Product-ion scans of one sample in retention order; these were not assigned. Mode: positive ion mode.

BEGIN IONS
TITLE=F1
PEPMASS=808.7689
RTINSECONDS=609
509.4579 927
521.4573 165
523.4734 336
535.4733 942
537.4904 510
549.4885 999
551.5051 51
563.5039 895
577.5179 175
591.5367 85
END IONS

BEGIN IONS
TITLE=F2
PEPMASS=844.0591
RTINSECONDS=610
184.0725 317
265.2608 169
577.5110 999
717.6098 139
825.8224 149
END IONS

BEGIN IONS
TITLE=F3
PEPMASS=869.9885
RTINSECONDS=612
233.1816 455
263.2578 184
264.2686 686
265.2691 225
549.4701 200
549.4998 200
551.5067 200
573.4715 204
573.4998 986
575.4836 531
575.5110 511
577.5092 273
587.5756 895
588.5978 999
589.5936 276
597.4789 729
597.5071 540
599.4960 591
853.6866 498
853.7452 498
855.7647 499
867.0591 251
END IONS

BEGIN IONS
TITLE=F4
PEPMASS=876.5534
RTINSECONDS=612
574.4899 68
575.4921 267
576.5037 542
577.5099 921
578.5160 999
579.5189 709
580.5260 228
581.5340 118
600.5085 180
601.5114 520
602.5142 722
603.5186 510
604.5301 100
605.5370 76
841.7510 86
858.7564 101
859.7576 682
END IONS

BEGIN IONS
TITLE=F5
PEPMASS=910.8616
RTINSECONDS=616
203.1795 44
262.2522 65
269.2254 55
287.2358 95
327.2894 51
337.2748 45
563.5012 128
589.5186 999
591.5327 214
606.6129 46
611.5026 156
612.6064 130
613.5166 230
623.5032 273
625.5181 97
630.6182 101
637.5189 49
828.7137 63
892.8465 760
893.7591 365
END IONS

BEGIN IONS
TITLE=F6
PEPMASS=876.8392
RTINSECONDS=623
263.2370 61
264.2405 52
265.2502 45
575.5027 470
576.5056 859
577.5096 972
578.5203 869
579.5236 829
601.5189 446
602.5214 925
603.5240 999
604.5388 131
605.5403 156
841.7569 83
859.7658 498
873.9943 64
END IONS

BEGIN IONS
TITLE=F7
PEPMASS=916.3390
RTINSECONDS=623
610.8745 121
611.8789 805
612.8856 759
613.8918 397
614.8952 49
916.3395 999
END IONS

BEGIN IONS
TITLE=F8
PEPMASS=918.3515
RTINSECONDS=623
612.8865 305
613.8914 999
614.8994 312
918.3523 843
END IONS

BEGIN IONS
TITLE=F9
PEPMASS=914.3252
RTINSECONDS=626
264.2694 13
592.5370 24
608.8668 21
609.8668 255
610.8746 304
611.8796 224
612.8860 125
613.8879 59
615.6249 13
895.8675 115
896.8775 28
914.3303 999
END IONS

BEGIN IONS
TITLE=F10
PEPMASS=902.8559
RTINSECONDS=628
576.5079 46
577.5193 131
578.5234 256
579.5273 236
599.5024 108
600.5087 364
601.5147 606
602.5233 770
603.5283 999
604.5391 714
605.5432 793
606.5546 160
607.5584 190
627.5342 56
628.5386 205
629.5441 280
867.7726 118
885.7837 728
899.9266 58
END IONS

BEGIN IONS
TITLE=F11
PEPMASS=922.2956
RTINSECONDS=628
88.1130 23
339.2902 7
575.4865 9
577.5156 33
578.5255 24
601.5127 17
603.5292 12
612.8796 10
616.8856 14
623.4976 11
623.5222 10
625.5098 7
649.5168 12
905.3784 8
905.7443 33
905.7910 8
919.3738 9
922.3040 999
END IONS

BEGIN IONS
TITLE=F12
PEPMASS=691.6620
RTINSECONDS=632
369.3518 782
370.3553 999
END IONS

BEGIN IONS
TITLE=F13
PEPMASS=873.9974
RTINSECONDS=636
263.2380 58
264.2763 48
552.5104 55
573.4829 82
573.5044 50
574.4933 274
574.5930 41
575.5069 583
576.5070 999
576.6205 43
577.5217 250
578.5226 206
599.5021 333
600.5068 742
601.5275 173
602.5233 264
603.5316 41
616.6309 67
838.7538 72
856.7487 548
856.8559 96
END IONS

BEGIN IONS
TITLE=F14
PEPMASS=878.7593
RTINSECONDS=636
575.5038 72
576.5078 220
577.5166 609
578.5217 983
579.5248 999
580.5381 207
581.5410 217
603.5353 286
604.5383 806
605.5413 874
607.5573 41
861.7832 123
875.9998 43
END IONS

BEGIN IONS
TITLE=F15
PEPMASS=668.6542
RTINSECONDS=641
369.3522 433
370.3554 999
371.3591 747
END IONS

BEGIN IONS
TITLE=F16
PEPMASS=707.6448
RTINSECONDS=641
59.0617 176
370.3516 39
690.7042 40
707.6481 999
END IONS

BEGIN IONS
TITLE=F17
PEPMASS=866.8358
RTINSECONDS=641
551.5029 167
552.5133 54
553.5085 50
563.5056 42
564.5068 175
565.5145 439
566.5237 676
567.5273 781
577.5231 159
578.5240 559
579.5271 721
580.5405 92
581.5469 81
591.5390 165
592.5368 659
593.5416 999
606.5424 52
607.5574 147
END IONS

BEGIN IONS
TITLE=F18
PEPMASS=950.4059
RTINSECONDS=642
301.1392 29
577.5251 61
599.5159 38
601.5057 38
603.5380 54
605.5346 63
605.5629 51
613.8933 290
629.5305 36
644.9412 59
645.9454 406
645.9783 94
646.9377 32
651.5198 52
651.5585 39
653.5292 33
677.5664 44
881.7519 31
882.7623 31
933.7850 47
947.7390 63
950.4076 999
END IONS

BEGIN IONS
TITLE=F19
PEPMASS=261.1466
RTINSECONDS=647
98.9753 999
139.9995 198
141.0008 994
150.1366 615
163.1402 641
208.1718 242
END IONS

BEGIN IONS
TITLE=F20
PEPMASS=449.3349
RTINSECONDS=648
59.0632 504
449.3382 999
END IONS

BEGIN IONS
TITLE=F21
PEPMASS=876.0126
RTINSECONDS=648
575.4995 458
576.5059 815
577.5153 486
578.5220 781
601.5179 408
602.5226 999
603.5309 89
603.5509 41
604.5327 85
840.7659 48
858.7602 141
END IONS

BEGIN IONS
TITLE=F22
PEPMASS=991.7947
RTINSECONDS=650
579.5296 44
909.7847 999
END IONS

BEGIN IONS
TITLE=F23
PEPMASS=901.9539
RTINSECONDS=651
579.5361 176
599.5034 47
600.5007 114
601.5198 472
602.5233 999
602.6214 71
603.5311 372
604.5377 637
604.6368 45
628.5359 83
866.7949 56
884.7623 91
884.7941 160
END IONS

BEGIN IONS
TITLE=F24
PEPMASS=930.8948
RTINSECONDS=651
575.5012 78
601.5209 556
603.5359 458
605.5518 220
607.5638 57
629.5523 459
631.5674 999
633.5826 671
657.5824 127
913.8253 195
END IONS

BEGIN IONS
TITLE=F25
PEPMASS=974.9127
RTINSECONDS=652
88.1129 77
603.5316 10
663.6316 11
871.7605 8
872.7637 24
873.7856 168
914.8555 7
939.9232 13
956.9465 21
957.8456 19
957.9340 11
974.9070 999
END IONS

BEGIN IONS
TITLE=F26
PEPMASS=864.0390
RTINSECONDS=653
563.5375 524
564.5440 999
577.5189 101
578.5255 211
589.5555 379
590.5593 907
604.5406 70
846.8002 236
END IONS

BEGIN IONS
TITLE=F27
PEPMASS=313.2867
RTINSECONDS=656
91.0552 823
105.0332 90
121.0279 116
145.0982 85
149.0224 999
187.0418 96
191.1832 49
201.1696 50
205.0872 401
269.0221 58
271.2259 58
295.1975 81
296.2030 81
313.2907 959
END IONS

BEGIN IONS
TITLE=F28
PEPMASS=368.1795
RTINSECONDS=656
88.1129 999
89.1159 445
90.1200 82
102.0922 41
323.3222 53
END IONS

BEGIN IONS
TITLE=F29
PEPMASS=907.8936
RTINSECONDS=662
577.5197 67
578.5219 148
605.5500 512
606.5536 999
607.5667 318
608.5686 623
633.5840 84
634.5834 204
END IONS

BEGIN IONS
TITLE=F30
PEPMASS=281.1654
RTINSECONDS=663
122.0324 44
149.0231 602
150.0260 787
151.0279 999
206.0879 79
207.0914 182
281.1660 275
END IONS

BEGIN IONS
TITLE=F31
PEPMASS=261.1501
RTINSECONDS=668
98.9744 808
99.9791 999
140.0070 296
141.0000 445
141.0075 297
159.0310 473
159.0393 236
200.0210 883
201.0688 797
201.0964 354
242.9713 389
END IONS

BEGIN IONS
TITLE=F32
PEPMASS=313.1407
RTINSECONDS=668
91.0546 671
121.0295 63
149.0236 999
205.0810 232
205.0948 41
245.2271 52
269.0331 229
277.2113 82
281.2502 55
296.2102 57
313.1427 582
END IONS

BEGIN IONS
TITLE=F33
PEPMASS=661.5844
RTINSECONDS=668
301.1411 999
313.2702 74
383.1435 366
383.3342 122
579.3149 100
643.2184 105
643.6391 158
END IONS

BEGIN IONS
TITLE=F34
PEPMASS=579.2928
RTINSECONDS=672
301.1414 999
579.2933 195
END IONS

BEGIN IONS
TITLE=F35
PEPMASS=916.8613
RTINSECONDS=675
59.0634 94
573.4702 120
573.5034 77
575.4984 86
575.5160 87
577.5098 80
593.5886 76
601.5203 97
603.5357 109
612.8928 168
613.9017 143
617.5843 828
619.5966 999
621.6077 168
621.6299 113
643.6022 760
645.6180 469
821.4731 120
899.8089 75
899.8480 213
899.8771 259
899.9619 90
END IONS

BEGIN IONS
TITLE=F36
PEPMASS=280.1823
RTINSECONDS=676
121.0285 53
149.0233 999
150.0268 986
205.0856 63
206.0895 173
END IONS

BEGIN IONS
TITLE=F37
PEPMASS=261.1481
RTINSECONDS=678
98.9749 999
99.9743 262
102.1285 138
118.9735 137
120.0957 112
139.9980 311
140.9554 162
141.0020 122
142.0367 204
156.9741 129
158.9963 583
159.9211 173
159.9685 144
159.9991 592
200.9241 97
200.9801 97
201.0262 97
201.0572 340
202.9177 98
203.1067 98
226.1455 103
242.9735 480
END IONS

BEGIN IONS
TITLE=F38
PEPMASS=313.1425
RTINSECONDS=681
91.0550 710
109.1017 42
121.0295 48
149.0222 999
205.0844 291
212.1321 46
226.9937 40
227.9972 40
245.2320 42
269.0353 122
296.1901 77
296.2125 48
313.1458 530
END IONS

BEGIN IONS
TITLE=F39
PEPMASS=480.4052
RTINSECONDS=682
88.1122 999
89.1150 474
90.1187 56
167.9935 305
445.3612 41
462.2299 46
462.2563 132
463.3638 48
END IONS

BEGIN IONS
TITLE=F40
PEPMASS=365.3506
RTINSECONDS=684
88.1133 264
149.0250 125
205.0780 49
263.0186 194
320.2984 562
320.9610 82
365.3490 999
END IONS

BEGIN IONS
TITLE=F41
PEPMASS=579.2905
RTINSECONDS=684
301.1408 999
579.2897 215
END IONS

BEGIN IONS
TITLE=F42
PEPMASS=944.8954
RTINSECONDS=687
575.5010 21
601.5208 66
645.6165 334
647.6312 369
671.6357 117
673.6536 22
927.8727 100
944.8887 999
END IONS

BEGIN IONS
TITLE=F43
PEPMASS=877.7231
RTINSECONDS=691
575.4996 38
576.5099 39
577.5211 336
578.5228 589
603.5304 146
604.5370 431
877.7289 999
END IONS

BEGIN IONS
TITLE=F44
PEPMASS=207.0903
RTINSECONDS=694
65.9234 44
80.9503 376
105.0287 391
120.0317 80
121.9732 120
151.0240 402
162.9827 93
164.1424 47
165.1086 187
165.9239 187
165.9664 999
END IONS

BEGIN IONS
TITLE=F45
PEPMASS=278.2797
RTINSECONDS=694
98.9761 213
149.0232 999
158.0122 504
176.0258 64
205.0840 213
218.0416 89
END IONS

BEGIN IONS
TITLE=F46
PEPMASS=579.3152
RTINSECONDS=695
301.1411 999
END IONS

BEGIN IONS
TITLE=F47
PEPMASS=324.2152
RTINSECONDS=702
86.0956 39
86.1000 19
88.1107 69
102.1324 48
107.9679 17
113.0597 35
149.0236 391
156.1456 36
157.0553 46
204.9826 24
205.0854 203
238.9969 26
262.9922 34
264.1025 24
265.0001 24
279.1626 282
289.1711 28
289.2011 21
292.1971 21
307.2122 29
324.2197 999
END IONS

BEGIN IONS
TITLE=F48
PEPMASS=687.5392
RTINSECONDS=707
113.1317 57
149.0210 619
150.0241 158
167.0336 188
205.0801 166
206.0847 62
279.1565 553
280.1611 318
280.1796 45
319.2111 95
391.2834 895
392.2915 999
524.4972 78
605.4788 58
627.2728 89
END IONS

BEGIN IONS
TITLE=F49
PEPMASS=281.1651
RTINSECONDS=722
149.0226 579
150.0264 818
151.0281 999
206.0892 77
207.0913 181
281.1643 245
END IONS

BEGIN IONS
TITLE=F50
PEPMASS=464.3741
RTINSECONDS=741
74.0975 534
88.1134 22
343.0165 24
431.0889 33
447.1135 57
464.3754 999
END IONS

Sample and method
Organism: Homo sapiens
Study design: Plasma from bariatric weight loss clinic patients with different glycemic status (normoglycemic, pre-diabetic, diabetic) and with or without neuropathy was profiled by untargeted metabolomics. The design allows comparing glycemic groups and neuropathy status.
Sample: material: plasma; clinical group: pre-diabetic; neuropathy: present; method: reversed-phase LC-MS positive mode QTOF
Study: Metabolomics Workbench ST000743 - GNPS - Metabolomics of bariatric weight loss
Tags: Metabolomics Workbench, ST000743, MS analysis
